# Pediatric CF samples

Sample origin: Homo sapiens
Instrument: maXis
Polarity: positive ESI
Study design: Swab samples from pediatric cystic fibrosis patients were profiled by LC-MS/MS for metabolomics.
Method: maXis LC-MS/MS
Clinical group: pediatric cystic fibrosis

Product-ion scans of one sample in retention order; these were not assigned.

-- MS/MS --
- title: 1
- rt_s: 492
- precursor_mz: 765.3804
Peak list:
453.2706   233; 452.2695   2284; 451.2635   10000; 338.1075   624; 337.1043   2717

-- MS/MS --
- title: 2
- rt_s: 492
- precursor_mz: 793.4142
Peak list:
791.5161   252; 775.5225   278; 479.2582   404; 453.2684   289; 452.2701   2257; 451.2650   10000;
449.2630   248; 370.3015   217; 369.2959   564; 366.1360   699; 365.1346   4741; 347.3131   323;
133.0847   202

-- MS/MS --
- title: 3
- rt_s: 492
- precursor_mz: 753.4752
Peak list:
751.4963   366; 615.4183   431; 533.3622   202; 453.2799   842; 452.2645   2301; 451.2650   10000;
437.2023   216; 395.2014   218; 326.1985   489; 325.1974   2866; 269.1291   201; 184.0733   297

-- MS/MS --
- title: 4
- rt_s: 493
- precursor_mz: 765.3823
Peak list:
762.4685   207; 453.2759   522; 452.2667   1888; 451.2652   10000; 338.1063   736; 337.1036   2717

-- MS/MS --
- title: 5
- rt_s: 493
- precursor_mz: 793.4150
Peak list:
791.5363   310; 791.5071   307; 775.5195   232; 635.3644   245; 495.2531   276; 477.2413   258;
453.2642   254; 452.2661   2908; 451.2651   10000; 375.2417   261; 369.2930   1444; 367.1389   554;
366.1386   1122; 365.1334   6226; 348.3208   230; 337.1020   505; 259.1683   214; 191.1032   279;
177.1126   335; 131.0706   245

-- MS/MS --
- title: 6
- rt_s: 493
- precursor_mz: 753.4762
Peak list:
751.8999   254; 751.4468   1147; 749.5247   273; 631.4230   402; 615.4261   390; 607.3506   242;
534.3677   275; 453.2696   409; 452.2719   3230; 451.4743   266; 451.2663   10000; 449.2491   244;
437.1884   376; 425.2536   314; 365.1351   268; 361.2645   258; 326.2007   424; 325.1969   3547;
279.2250   263; 267.1171   309; 241.1930   280; 227.1266   558; 222.1160   280; 201.0888   328;
189.1109   323; 177.1106   402; 149.0645   302; 123.1139   309

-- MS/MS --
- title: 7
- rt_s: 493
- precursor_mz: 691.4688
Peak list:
689.4808   894; 689.4020   829; 686.4330   531; 685.9323   506; 685.4267   955; 683.4556   788;
672.5002   461; 512.4264   894; 511.4248   751; 510.4111   4556; 496.2754   494; 492.3994   784;
453.2640   461; 452.2693   2935; 451.2633   10000; 450.2528   706; 441.2979   453; 415.2277   739;
365.1316   1139; 337.1105   461; 262.1107   714; 261.1103   2130; 199.1245   490; 177.1115   739;
154.0869   873; 151.1035   506; 141.1643   559; 133.0849   873

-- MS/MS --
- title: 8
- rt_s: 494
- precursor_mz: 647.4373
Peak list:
647.4349   2417; 645.4431   541; 645.3867   383; 645.3021   416; 644.4261   388; 641.3994   604;
639.9325   451; 639.4271   342; 638.9290   385; 630.9144   405; 521.2383   369; 343.1709   350;
339.1070   328; 338.1047   561; 337.1031   10000; 304.2077   320; 294.1266   358; 293.2152   323;
229.2186   618; 197.1112   353; 177.1120   615; 163.0727   506; 161.1187   440; 149.1094   347;
149.0585   831; 141.1647   345; 133.0859   930; 117.0899   484

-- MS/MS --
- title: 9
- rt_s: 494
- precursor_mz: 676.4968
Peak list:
674.9092   769; 674.4927   349; 674.4096   1901; 673.4520   961; 577.3868   597; 555.2076   375;
489.3382   446; 427.2962   385; 366.1390   1718; 365.1328   10000; 363.2508   393; 338.1028   938;
337.1019   6021; 333.2747   961; 309.1020   334; 290.2542   798; 289.2487   443; 276.1630   574;
271.1518   515; 233.0764   364; 219.0192   378; 163.0738   1014; 135.1120   361; 135.0775   358;
134.1007   349; 133.0851   1029; 127.1513   482; 89.0576   328

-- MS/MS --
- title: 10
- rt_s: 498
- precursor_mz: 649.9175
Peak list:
648.3743   248; 647.4412   467; 647.3814   231; 642.4065   262; 641.8926   214; 641.3945   484;
638.9158   226; 571.3217   321; 437.2619   207; 433.1817   274; 369.2955   258; 365.1355   356;
339.1062   206; 338.1501   206; 338.1073   1489; 337.1026   10000; 325.1949   220; 309.1694   240;
273.2421   286; 177.1112   241; 169.0239   408; 141.1607   251; 133.0838   586; 89.0572   206

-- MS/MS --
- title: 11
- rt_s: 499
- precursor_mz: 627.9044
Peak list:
619.3879   549; 617.4126   470; 612.4715   1022; 611.4728   2111; 455.1684   818; 437.3297   444;
415.2592   1132; 412.3645   365; 411.3582   1328; 395.3642   475; 393.3486   570; 337.1023   514;
329.3050   598; 327.2035   535; 326.2045   1362; 325.1975   10000; 285.2755   760; 241.2522   479;
221.1382   629; 195.0422   418; 177.1091   2095; 175.0967   718; 169.0307   521; 161.1182   355;
134.0914   594; 133.0865   2159; 125.0017   446; 89.0604   961

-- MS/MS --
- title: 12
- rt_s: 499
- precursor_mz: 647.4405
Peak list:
645.4517   739; 644.4822   448; 641.8962   880; 641.3992   657; 639.4246   684; 638.9172   472;
629.4218   380; 609.2931   365; 561.3232   386; 517.8044   451; 437.2683   350; 411.3698   439;
365.1274   365; 338.1109   509; 337.1041   10000; 325.2020   414; 309.0676   356; 301.1030   580;
279.1229   402; 275.2121   380; 273.2406   448; 235.1074   356; 229.2165   675; 222.1406   359;
221.1401   613; 177.1160   564; 133.0865   1086; 131.0702   497

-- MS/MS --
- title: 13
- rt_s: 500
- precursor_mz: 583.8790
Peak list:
581.2950   3379; 575.8657   4734; 575.3550   10000; 567.4369   6738; 543.2131   3110; 505.2823   2786;
439.1923   7710; 433.1739   3511; 389.1533   4370; 383.1284   5552; 371.2274   8950; 365.1228   6470;
337.1010   4619; 329.3001   3264; 327.0761   3950; 309.0556   3740; 301.1036   3225; 291.1241   2634;
250.1014   2634; 229.2151   2520; 217.0948   4275; 195.1213   2729; 189.1196   4104; 178.1132   3511;
177.1121   8989; 173.1210   2462; 133.0871   8662; 89.0573   2520

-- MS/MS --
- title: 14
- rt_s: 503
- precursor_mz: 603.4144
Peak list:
603.4079   5889; 601.4177   919; 601.3677   3157; 601.2559   1026; 600.4136   866; 597.8721   833;
597.3835   1126; 595.4031   1193; 527.8083   846; 412.3622   966; 411.3634   2979; 367.1466   853;
366.1317   1372; 365.1348   10000; 331.2002   1166; 307.2615   3911; 301.1037   1113; 273.2490   946;
261.1101   1566; 257.0790   1172; 245.0650   859; 233.1774   946; 177.1101   1526; 169.0263   1359;
135.1044   933; 134.0932   1133; 133.0864   2598; 97.1013   919

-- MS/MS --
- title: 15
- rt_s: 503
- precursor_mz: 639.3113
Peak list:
637.4231   3972; 637.3513   578; 637.2945   399; 636.3995   746; 495.2906   329; 493.3893   364;
412.2694   424; 395.3651   333; 356.2762   347; 351.1400   347; 339.1110   459; 338.1074   1173;
337.1034   6812; 326.1986   2427; 325.1971   10000; 306.0183   361; 291.1927   431; 273.2339   343;
263.1218   413; 235.2531   378; 201.1185   382; 195.1209   851; 164.1181   336; 163.1186   340;
163.0769   522; 151.0144   487; 135.0824   655; 95.0863   357

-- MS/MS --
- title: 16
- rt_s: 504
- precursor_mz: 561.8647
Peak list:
560.3256   1051; 559.4148   3152; 559.3800   3491; 553.3493   1729; 543.2144   888; 521.2408   936;
488.2452   969; 483.7706   901; 483.2755   875; 451.3664   969; 427.3081   847; 415.3529   881;
413.1943   800; 408.2253   990; 371.2216   963; 350.3398   942; 326.1978   1282; 325.1974   10000;
307.2611   2537; 262.1220   1159; 261.1115   3057; 257.0797   997; 228.0916   1017; 197.0780   807;
177.1117   1885; 169.0242   916; 149.1054   929; 85.1017   1505

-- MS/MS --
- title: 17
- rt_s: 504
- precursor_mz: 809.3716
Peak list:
807.5864   287; 807.5321   419; 806.5510   417; 806.4938   207; 805.5102   527; 657.3596   207;
631.4082   315; 497.2625   770; 496.2574   2191; 495.2547   10000; 480.2487   236; 478.2753   218;
465.2503   322; 439.1943   1043; 393.4442   242; 393.2006   221; 345.1743   212; 338.1040   415;
337.1039   2480; 293.2032   247; 292.2352   231; 281.1852   273; 265.1491   260; 247.1462   254;
184.0752   1376; 177.1138   267; 133.0862   399; 117.0928   223

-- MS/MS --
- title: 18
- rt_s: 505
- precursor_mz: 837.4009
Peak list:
835.5637   429; 835.4737   581; 834.5820   476; 820.6291   495; 820.5630   799; 819.5486   1290;
661.2864   441; 613.4241   448; 535.8557   421; 527.2806   1150; 497.2646   702; 496.2593   3564;
495.2570   10000; 459.2880   468; 449.2943   472; 403.2374   487; 385.2311   437; 366.1423   600;
365.1340   2145; 337.2072   507; 329.2460   565; 257.0754   421; 221.1363   479; 211.1037   850;
209.0943   441; 184.0699   569; 166.1045   534; 109.1048   550

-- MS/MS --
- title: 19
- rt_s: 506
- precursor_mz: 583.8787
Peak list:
582.2878   2346; 581.8800   2377; 581.3638   2993; 581.2963   2993; 568.4478   3503; 567.4537   3936;
531.2227   2098; 523.4337   1914; 495.2467   2084; 477.2043   3643; 455.1698   2825; 372.2288   2177;
365.1336   4429; 344.1529   3303; 338.1060   2021; 337.0948   4583; 309.1898   2177; 309.0629   7363;
285.2792   2438; 257.0810   2932; 229.2163   3503; 225.0695   2314; 177.1126   10000; 169.0263   1914;
163.0757   6128; 151.1463   2330; 133.0866   7207; 89.0560   2500

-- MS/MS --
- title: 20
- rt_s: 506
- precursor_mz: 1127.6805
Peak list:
1127.6915   10000; 1125.8024   819; 1125.5275   2507; 1069.6614   711; 869.3673   690; 828.8653   754;
819.8509   697; 778.9913   797; 733.3099   733; 685.3417   733; 638.3042   1071; 625.3196   733;
623.2646   740; 611.7862   855; 588.0429   819; 577.3169   718; 565.9346   690; 550.2812   733;
544.2846   884; 535.2693   999; 497.2726   1063; 462.2541   869; 387.2936   733; 334.1283   747;
300.1686   812; 264.1172   726; 233.1412   733; 221.1041   790

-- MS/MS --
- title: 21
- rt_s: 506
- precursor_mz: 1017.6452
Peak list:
1017.6499   10000; 1015.6696   514; 1015.4893   1964; 1014.6461   852; 1014.4919   2234; 1013.4958   3552;
997.6776   779; 996.6626   1735; 995.6619   535; 664.4007   571; 658.3021   530; 589.5849   551;
573.3783   665; 568.3071   540; 564.3913   519; 549.2994   701; 547.3697   525; 530.9535   545;
521.2582   790; 497.2655   556; 459.2792   873; 283.2609   576; 268.1688   514; 242.1900   571;
178.1231   535; 175.0913   691; 159.1396   836; 85.1030   634

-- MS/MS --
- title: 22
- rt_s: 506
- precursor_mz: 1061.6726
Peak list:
1061.6681   10000; 1042.6848   851; 1041.7111   1726; 1040.7017   2520; 874.8971   656; 874.5037   668;
768.3067   731; 757.3449   630; 714.4639   832; 695.0909   933; 606.4638   794; 588.3358   649;
574.1342   662; 567.3012   1109; 566.6198   674; 559.9588   662; 549.3844   724; 499.3823   952;
497.2697   1223; 495.2924   769; 490.3151   649; 467.7496   656; 466.8930   656; 411.3584   800;
315.0985   756; 308.1677   933; 281.1332   681; 89.0583   693

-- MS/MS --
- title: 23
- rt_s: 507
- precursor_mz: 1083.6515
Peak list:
1083.6573   10000; 1081.5524   545; 1080.6429   728; 827.3653   517; 772.9732   461; 764.3271   465;
709.9784   606; 693.4393   416; 645.3280   416; 641.3889   420; 628.9432   396; 624.6253   453;
615.4486   477; 588.4679   489; 581.9153   436; 570.3809   469; 567.3112   517; 561.5964   513;
533.9437   428; 525.5157   457; 497.2686   517; 496.2659   408; 494.2772   566; 441.3145   396;
343.1407   428; 308.2644   436; 269.0639   444; 257.1132   392

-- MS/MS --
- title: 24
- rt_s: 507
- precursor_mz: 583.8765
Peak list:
581.3049   4167; 576.3755   2903; 575.3650   8105; 568.4439   5225; 567.4402   4285; 551.4626   3069;
523.2321   4731; 521.2205   3770; 499.1964   7095; 389.1660   3044; 371.2320   2903; 367.1070   5107;
365.1382   4099; 357.2180   3911; 353.2152   3137; 329.2958   2903; 309.0584   9111; 271.1498   3279;
239.1525   3303; 195.1270   3044; 177.1113   10000; 175.0756   5010; 165.0938   3677; 163.0751   6138;
153.0965   3936; 149.0590   2834; 133.0847   6816; 89.0575   7539

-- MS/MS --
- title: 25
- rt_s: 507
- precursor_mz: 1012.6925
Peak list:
1009.5657   987; 997.6708   1390; 996.6623   5391; 995.6597   10000; 750.5980   1065; 717.5458   800;
689.3036   764; 677.6458   722; 670.1145   740; 663.1256   728; 653.2913   698; 648.3171   740;
615.4133   758; 580.0749   758; 576.3132   788; 557.2984   710; 515.2924   704; 508.4343   680;
503.2984   909; 500.3092   746; 473.0446   752; 415.2450   872; 399.3568   704; 273.2415   1877;
229.2174   1475; 221.1402   788; 151.1074   698; 117.0894   812

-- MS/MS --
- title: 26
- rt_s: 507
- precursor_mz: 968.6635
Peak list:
953.6874   687; 953.6429   698; 952.6398   4995; 951.6298   10000; 907.5479   670; 869.5265   725;
661.3810   676; 641.2737   626; 635.3854   609; 606.5036   748; 547.3115   615; 499.3741   1899;
497.2704   3577; 496.2576   1273; 495.2589   1373; 469.2450   620; 452.2179   737; 395.2322   615;
365.1420   759; 288.6815   665; 273.2399   1013; 229.2166   737; 177.1141   1545; 141.1643   1711;
141.0613   786; 133.0802   598; 131.0873   604; 85.1065   642

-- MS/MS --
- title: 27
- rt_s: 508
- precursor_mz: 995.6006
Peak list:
995.5989   10000; 993.5862   413; 993.5378   678; 949.4203   500; 937.4375   393; 647.9966   468;
618.3236   500; 614.8945   389; 587.9641   389; 571.6234   540; 570.7637   476; 565.2963   492;
559.9346   424; 526.8669   508; 523.2838   587; 513.5140   500; 498.7811   397; 496.2352   528;
484.4944   480; 393.6708   516; 383.1607   401; 349.3071   393; 343.3207   393; 229.2206   405;
161.1271   421; 157.1035   428; 145.1240   504; 133.0792   512

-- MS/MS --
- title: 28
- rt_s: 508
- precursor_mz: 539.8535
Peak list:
537.3163   6978; 537.2606   4478; 532.8404   2979; 531.3347   5107; 524.4158   3152; 523.4201   8545;
521.3443   3718; 499.1953   4783; 477.2076   3523; 461.2594   2783; 437.2531   3284; 389.1547   5693;
345.1270   2717; 341.2149   2717; 329.2969   2651; 327.2079   5283; 282.1387   2673; 265.1565   4175;
242.0925   2673; 239.1479   5063; 233.0873   3086; 221.1349   4521; 209.1158   4131; 177.1106   7129;
135.1238   2651; 133.0847   10000; 124.9985   2913; 89.0603   3413

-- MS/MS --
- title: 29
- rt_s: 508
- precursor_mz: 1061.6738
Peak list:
1061.6737   10000; 1059.6233   823; 1058.6776   994; 1041.6903   2167; 1040.6976   2695; 1039.6965   872;
919.4529   675; 799.7453   737; 687.4014   687; 685.5287   645; 631.5514   890; 631.1089   718;
627.2138   687; 615.4197   994; 605.8019   731; 591.4052   669; 532.0966   804; 497.2764   804;
487.9336   909; 465.5656   853; 458.3610   645; 428.4271   829; 411.3589   1111; 308.1900   632;
227.1304   823; 221.1266   1025; 175.0975   645; 141.1676   724

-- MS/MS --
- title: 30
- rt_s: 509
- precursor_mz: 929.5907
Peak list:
929.5922   10000; 928.0384   775; 927.5971   583; 927.4538   2491; 926.7073   473; 910.6306   620;
908.6132   1423; 778.5132   490; 615.4196   844; 601.5006   542; 597.3141   563; 533.3694   538;
521.2671   563; 491.7711   604; 484.3347   473; 462.2670   567; 448.2348   465; 439.2256   420;
427.3007   432; 411.3563   534; 337.1022   1566; 309.1866   547; 300.2640   420; 262.8273   440;
226.1249   469; 179.0943   440; 177.1116   645; 133.0871   1346

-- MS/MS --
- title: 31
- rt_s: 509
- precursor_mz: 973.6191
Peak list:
973.6194   10000; 971.6586   330; 971.5796   418; 953.6375   1011; 952.6428   1599; 907.5402   317;
897.3623   330; 762.2426   284; 718.9881   380; 666.6462   330; 637.3777   279; 627.9768   342;
615.4220   385; 540.5795   274; 503.2974   431; 500.3914   340; 499.2778   286; 498.2700   568;
497.2690   1027; 471.2721   302; 420.4747   362; 411.3608   276; 357.1797   322; 321.1808   279;
249.1247   266; 239.1527   266; 197.1215   317; 117.0924   350

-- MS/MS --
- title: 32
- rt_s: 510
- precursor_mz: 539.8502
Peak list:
538.3156   5204; 537.3420   6514; 537.3079   3621; 531.3387   4138; 529.3052   3447; 523.4171   7758;
499.1940   8275; 455.1679   4345; 445.3069   4309; 433.1754   3690; 401.2817   3723; 341.2183   4618;
331.2623   3963; 325.1955   3759; 285.2804   4414; 271.1590   3861; 250.1047   4171; 233.0784   5309;
195.0393   4378; 177.1135   3861; 169.0237   3792; 163.0762   4240; 155.1460   4032; 147.0988   4378;
133.0833   9862; 124.9995   10000; 107.0858   3759; 101.0619   3447

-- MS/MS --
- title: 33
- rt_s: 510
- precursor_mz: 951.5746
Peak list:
951.5787   10000; 949.5588   439; 948.6793   646; 948.5636   450; 947.5975   365; 775.3721   487;
690.0229   494; 673.8444   406; 639.2999   365; 609.3315   764; 558.2956   461; 529.6711   480;
503.3375   546; 503.2899   509; 502.2480   421; 499.3670   1030; 497.2652   402; 493.3217   524;
485.5085   483; 478.3281   432; 461.2490   491; 437.3783   421; 419.2429   369; 393.2329   439;
229.1539   365; 226.9503   454; 155.1142   395; 136.0808   454

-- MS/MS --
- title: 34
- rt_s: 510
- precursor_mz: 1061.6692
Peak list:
1061.6686   10000; 1058.6628   543; 1042.6956   789; 1041.6981   699; 1040.6841   2920; 1039.6910   448;
942.9325   471; 871.1511   462; 774.6570   466; 766.7495   502; 764.6486   489; 721.1291   493;
699.8224   556; 652.3835   493; 623.9237   480; 619.0387   655; 609.3190   475; 597.2809   453;
565.4161   475; 499.2791   525; 497.2810   520; 489.5022   574; 411.3531   969; 301.1674   471;
274.2373   493; 273.2404   507; 221.1585   574; 177.1143   713

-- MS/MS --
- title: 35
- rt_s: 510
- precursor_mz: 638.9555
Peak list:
637.4470   705; 637.3846   348; 637.2957   516; 636.4158   383; 635.4133   663; 622.4166   542;
597.4426   429; 441.3836   419; 429.3703   461; 425.3168   659; 411.3628   348; 366.1353   344;
349.2685   536; 339.1087   351; 338.1056   1429; 337.1041   10000; 327.2524   516; 326.2006   1715;
325.2704   364; 325.1975   7495; 291.2161   663; 255.1569   348; 233.1726   2128; 176.1350   364;
175.1335   2423; 133.1028   374; 123.0822   341; 117.0923   1442

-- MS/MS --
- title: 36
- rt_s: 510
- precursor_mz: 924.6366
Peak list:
923.0115   2397; 922.0123   10000; 909.6039   337; 908.6205   636; 907.6068   1333; 609.3298   222;
497.2674   208; 273.2401   217

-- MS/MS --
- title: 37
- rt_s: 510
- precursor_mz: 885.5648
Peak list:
885.5660   10000; 864.5590   396; 647.3000   286; 610.9172   341; 601.3032   291; 591.4194   280;
571.3031   320; 567.3289   383; 560.9485   288; 547.3633   304; 523.3634   466; 505.3537   325;
487.2829   351; 464.2332   293; 461.3220   487; 458.2740   314; 457.2877   304; 454.2383   312;
441.4805   359; 413.3206   411; 378.2075   430; 369.2258   304; 257.1862   370; 257.0802   333;
217.1063   317; 149.0613   343; 127.1530   299; 103.1152   356

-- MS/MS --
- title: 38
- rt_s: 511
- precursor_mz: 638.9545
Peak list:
637.4260   1037; 637.3804   787; 637.2960   3142; 636.4179   720; 635.4258   614; 621.4094   741;
563.3632   618; 495.1880   639; 465.3388   610; 447.2816   1715; 443.2833   605; 411.3540   804;
395.3661   885; 349.2538   804; 338.1075   1748; 337.1027   10000; 326.2035   2079; 325.1949   9688;
291.2203   2273; 233.1726   4966; 215.1287   792; 207.1007   648; 176.1319   699; 175.1315   4504;
157.1062   1156; 119.1001   804; 118.0941   1160; 117.0905   4724

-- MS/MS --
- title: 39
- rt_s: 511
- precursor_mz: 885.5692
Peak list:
885.5667   10000; 883.5662   341; 883.4255   363; 865.5826   260; 864.5958   885; 602.3215   287;
601.3078   400; 571.2964   294; 554.3525   326; 547.3240   314; 539.9199   287; 533.3605   591;
509.5795   371; 485.2768   252; 477.5675   284; 471.3399   368; 455.1622   257; 443.8411   272;
436.2145   247; 425.2878   573; 420.4678   319; 417.2628   319; 413.3138   519; 383.8375   304;
367.1139   341; 343.2311   272; 159.0990   287; 134.0948   252

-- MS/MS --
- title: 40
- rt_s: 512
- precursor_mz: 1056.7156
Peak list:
1054.7343   684; 1041.6913   688; 1040.6904   2996; 1039.6929   5728; 813.6877   455; 808.3489   447;
718.9509   544; 679.4108   547; 603.3070   527; 602.3076   1780; 601.3105   10000; 597.2783   547;
580.3434   523; 579.3234   1127; 566.3059   515; 547.8544   495; 547.2969   878; 425.2133   463;
411.3603   576; 373.8797   604; 317.2472   519; 273.2399   531; 251.1503   491; 229.2126   636;
175.1006   749; 167.1113   455; 142.1679   455; 85.1124   447

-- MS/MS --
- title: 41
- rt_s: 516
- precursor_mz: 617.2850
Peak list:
617.2866   10000; 615.4258   2593; 561.2221   706; 543.2117   589; 520.3948   383; 505.0830   339;
503.1528   480; 453.3629   355; 411.3132   347; 360.1580   359; 351.1368   428; 289.1148   355;
259.1249   371; 253.0846   335; 251.1441   420; 241.1824   456; 205.1406   351; 201.0332   367;
189.1698   520; 185.0602   407; 175.1313   383; 169.0254   750; 163.0714   367; 155.1098   399;
149.0597   355; 139.0707   424; 117.0924   355; 115.0740   335

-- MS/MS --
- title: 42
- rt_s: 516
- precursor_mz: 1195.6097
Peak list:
620.2809   420; 619.2892   1654; 618.2869   3435; 617.2835   10000; 602.3141   711; 601.3131   1683;
579.3251   281

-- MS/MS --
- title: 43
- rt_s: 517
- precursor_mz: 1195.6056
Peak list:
619.2877   893; 618.2876   2786; 617.2827   10000; 602.3075   322; 601.3115   1290; 579.3351   335

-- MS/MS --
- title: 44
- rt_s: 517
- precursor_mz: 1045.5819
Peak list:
603.3198   641; 602.3156   3206; 601.3093   10000; 468.2589   237; 467.2586   1168

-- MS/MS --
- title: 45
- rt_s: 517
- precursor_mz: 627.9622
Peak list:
626.4598   1229; 625.4385   2284; 613.3663   1344; 580.3241   1305; 523.2653   1257; 506.2549   1094;
481.2719   1257; 465.3886   1909; 450.1953   1948; 449.1933   2390; 441.1443   1161; 395.3662   1161;
393.1326   1564; 389.2483   1229; 326.1988   3425; 325.2014   10000; 319.0627   1459; 293.2129   1516;
279.2302   1171; 262.9958   1929; 227.1298   1257; 210.1560   1968; 187.1382   2236; 180.9844   1219;
177.1122   1881; 175.1323   2600; 133.0821   1382; 117.0909   3359

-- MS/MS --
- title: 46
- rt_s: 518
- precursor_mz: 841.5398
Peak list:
841.5397   10000; 838.6390   351; 821.5683   305; 820.5670   438; 603.3109   886; 602.3126   2224;
601.3085   7866; 529.3055   310; 504.4774   299; 499.2392   315; 490.3462   307; 489.3387   916;
482.2846   321; 464.2343   275; 388.2176   280; 367.1092   386; 347.2918   329; 315.1058   454;
310.1724   383; 272.2739   313; 262.1363   419; 261.1261   1123; 259.2054   277; 239.1430   280;
232.1466   294; 217.1262   280; 184.0719   299; 141.1605   522

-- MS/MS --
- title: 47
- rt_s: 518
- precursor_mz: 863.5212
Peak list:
863.5203   10000; 861.5391   435; 860.5665   473; 860.5243   294; 859.6033   269; 859.5302   554;
602.2930   325; 601.3063   408; 553.2614   297; 547.3417   249; 537.3046   284; 505.2329   287;
491.2902   262; 459.2683   252; 371.2176   350; 366.2498   264; 363.1020   262; 351.1356   244;
321.1538   247; 281.8296   340; 277.2161   300; 275.1991   317; 237.1014   242; 215.1372   373;
193.0371   262; 189.1115   652; 151.0776   247; 81.0710   274

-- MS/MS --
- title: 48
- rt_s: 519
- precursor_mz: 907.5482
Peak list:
907.5475   10000; 905.5319   410; 904.5381   201; 837.4822   269; 712.8692   216; 660.3002   221;
605.3177   210; 604.3168   216; 603.3139   928; 602.3140   3521; 601.3091   5151; 597.2881   207;
569.3442   192; 545.2510   238; 523.2098   192; 514.1201   255; 483.3885   273; 481.2774   225;
477.2256   194; 443.2038   210; 435.2463   247; 435.2147   192; 395.2391   229; 311.2974   249;
273.2564   380; 239.0646   225; 225.1504   278; 185.1885   232

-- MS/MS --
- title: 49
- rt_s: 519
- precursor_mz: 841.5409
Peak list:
841.5439   10000; 839.5738   383; 838.0368   243; 820.5658   385; 659.2910   241; 603.3184   226;
602.3115   1194; 601.3865   237; 601.3130   3035; 545.2460   226; 527.2330   467; 490.3383   254;
482.2816   262; 481.2756   406; 479.2511   303; 423.2241   222; 412.1355   256; 409.2806   239;
402.2359   269; 384.2847   262; 367.1091   249; 319.2287   228; 280.2377   245; 269.1289   273;
261.1300   703; 245.1163   215; 227.1272   215; 195.1163   215

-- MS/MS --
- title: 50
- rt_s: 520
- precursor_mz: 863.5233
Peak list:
863.5211   10000; 861.5688   385; 861.4384   173; 860.9756   173; 859.5628   196; 859.4136   180;
745.4193   185; 608.3707   175; 602.3053   285; 601.3148   343; 567.3925   166; 523.3021   232;
511.2446   182; 503.2979   283; 479.2620   187; 459.1927   170; 386.2217   251; 343.2003   185;
325.2094   177; 292.2333   218; 283.0878   173; 227.2594   194; 177.1128   251; 175.0940   166;
169.0257   240; 165.0757   172; 151.0945   177; 111.0812   233

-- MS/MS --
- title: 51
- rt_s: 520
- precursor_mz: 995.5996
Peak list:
995.6052   10000; 991.6434   573; 991.5562   346; 789.2548   346; 738.3121   386; 647.9083   383;
601.3107   2861; 564.2442   332; 551.3470   352; 549.3441   380; 542.2769   407; 541.2904   864;
535.3566   542; 486.3624   342; 483.3896   393; 481.8422   400; 481.2709   366; 480.7041   464;
479.2558   471; 460.8984   420; 449.1880   393; 413.3147   336; 397.1327   441; 380.1655   332;
355.1927   376; 293.2580   386; 113.1328   332; 101.0552   451
